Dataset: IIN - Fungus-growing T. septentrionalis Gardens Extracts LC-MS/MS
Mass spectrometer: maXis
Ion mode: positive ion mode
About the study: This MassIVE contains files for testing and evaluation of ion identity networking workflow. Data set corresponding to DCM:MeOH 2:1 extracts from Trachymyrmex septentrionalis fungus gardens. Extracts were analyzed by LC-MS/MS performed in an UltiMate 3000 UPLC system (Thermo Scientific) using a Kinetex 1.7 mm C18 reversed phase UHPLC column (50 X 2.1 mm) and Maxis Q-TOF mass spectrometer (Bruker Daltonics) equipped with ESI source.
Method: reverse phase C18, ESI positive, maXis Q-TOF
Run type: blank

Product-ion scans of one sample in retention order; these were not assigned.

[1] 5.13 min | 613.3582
613.3630=100
577.1307=9
573.0446=6
537.0109=9
532.9973=8
521.1533=8
478.2961=7
467.3389=9
424.9731=7
384.2038=11
334.3047=7
330.0049=10
308.8842=7
265.1682=10
253.0275=10
250.0112=9
242.1189=8
233.9859=11
231.1720=7
197.1522=7
173.8904=7
102.1257=11

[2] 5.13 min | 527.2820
527.2825=100
525.6105=11
515.3743=6
482.2653=10
469.4633=8
450.0425=10
439.1978=10
412.0334=10
400.9889=9
380.9702=11
307.1423=7
283.0912=7
269.1144=14
264.8824=7
263.0028=11
262.1430=8
211.0265=9
202.0401=11
157.0901=16

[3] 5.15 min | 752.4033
687.1387=5
644.0010=6
639.0695=5
612.9916=8
568.2957=6
567.2930=8
434.0209=6
413.9928=7
341.1640=7
231.0223=6
210.1613=7
210.1225=8
209.1156=100
194.0267=6
192.1084=10
191.0993=5
173.0990=11
167.0461=6
136.0830=6
135.0808=36
129.0530=11
99.9861=8

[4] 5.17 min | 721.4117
683.0225=12
622.0203=20
589.3384=19
531.0868=15
524.9800=13
481.8723=11
422.2633=16
345.2365=16
341.1690=20
322.8654=13
250.8695=13
235.1360=11
231.1587=51
231.1294=13
209.1180=100
209.0311=17
198.9095=13
192.1116=15
188.0250=13
173.0974=28
117.0907=12
115.0219=15

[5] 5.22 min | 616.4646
614.3538=100
613.3367=37
595.3371=57
564.0655=37
558.0086=42
539.9987=75
479.8269=66
477.9797=44
475.9674=36
474.2346=35
460.9989=69
442.9587=37
401.2067=52
398.9812=49
330.1289=50
309.9444=40
307.0385=43
303.1423=40
245.0145=44
189.9292=40
173.0909=65
111.0826=79

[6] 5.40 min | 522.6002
522.6041=100
503.0351=14
459.2896=12
339.0898=12
337.0039=9
334.0412=14
315.0628=11
314.2045=9
309.1683=10
304.9104=8
302.9147=9
301.0938=12
268.0906=9
242.2759=10
219.0423=11
218.1037=13
213.1588=12
184.0270=13
175.0299=12
137.0960=16
111.0672=10
111.0434=10

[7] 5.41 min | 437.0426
434.3743=14
434.2465=13
397.1712=13
381.0555=12
379.0172=13
326.0411=16
323.2306=14
314.0359=64
313.0345=13
312.0460=18
311.0779=16
310.2738=17
278.0694=44
257.0800=11
221.1555=13
218.1561=11
210.9776=13
202.0399=13
184.0318=21
167.0351=12
152.0632=100
151.0876=17

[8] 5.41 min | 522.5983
522.5981=100
520.6119=8
459.7872=10
409.8168=9
407.1828=7
394.9191=7
387.1990=7
365.0328=10
353.9896=7
331.3124=9
317.1963=7
289.0176=13
275.0270=6
271.3175=8
270.8649=7
270.3044=10
244.0476=7
209.0761=6
205.0124=8
158.0566=9
139.0668=7
107.0864=11

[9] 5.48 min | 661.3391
603.0280=6
496.9790=3
495.2679=4
494.2598=6
493.2567=41
475.1691=3
465.0171=4
392.8195=4
360.6525=5
350.1428=5
325.1801=14
243.0576=4
228.8588=5
211.1259=6
210.1251=15
209.1161=100
191.1065=10
173.0942=13
159.0768=4
137.0872=5
135.0788=75
113.0576=5

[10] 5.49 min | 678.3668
676.4010=9
574.9651=9
571.0240=7
551.2040=8
549.0491=8
536.8721=8
495.2618=8
494.2586=12
493.2708=38
493.2087=7
438.7915=8
356.1494=14
350.3165=9
325.1807=29
303.0209=8
210.1541=10
209.1161=100
168.8578=7
161.0990=12
136.0827=19
135.0814=56
107.0714=9

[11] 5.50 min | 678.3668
675.4908=53
608.3431=52
577.1118=59
562.0958=48
538.2938=63
495.2631=56
493.2731=100
493.2373=52
397.1306=58
387.2098=61
384.0822=59
336.9797=61
325.1941=62
285.2114=58
253.2408=56
239.2415=66
210.1221=63
209.1124=100
181.0963=73
173.0941=80
136.0862=55
107.0512=64

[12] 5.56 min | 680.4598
680.4605=100
677.6089=15
619.0482=15
609.1352=16
606.9792=26
555.0613=16
553.0322=16
493.2475=23
484.1541=17
462.9836=26
419.1420=17
384.2454=18
379.1228=18
361.0260=15
359.0302=16
355.0746=18
341.1733=18
273.0570=19
228.1562=15
209.1075=15
157.0423=16
117.9947=32
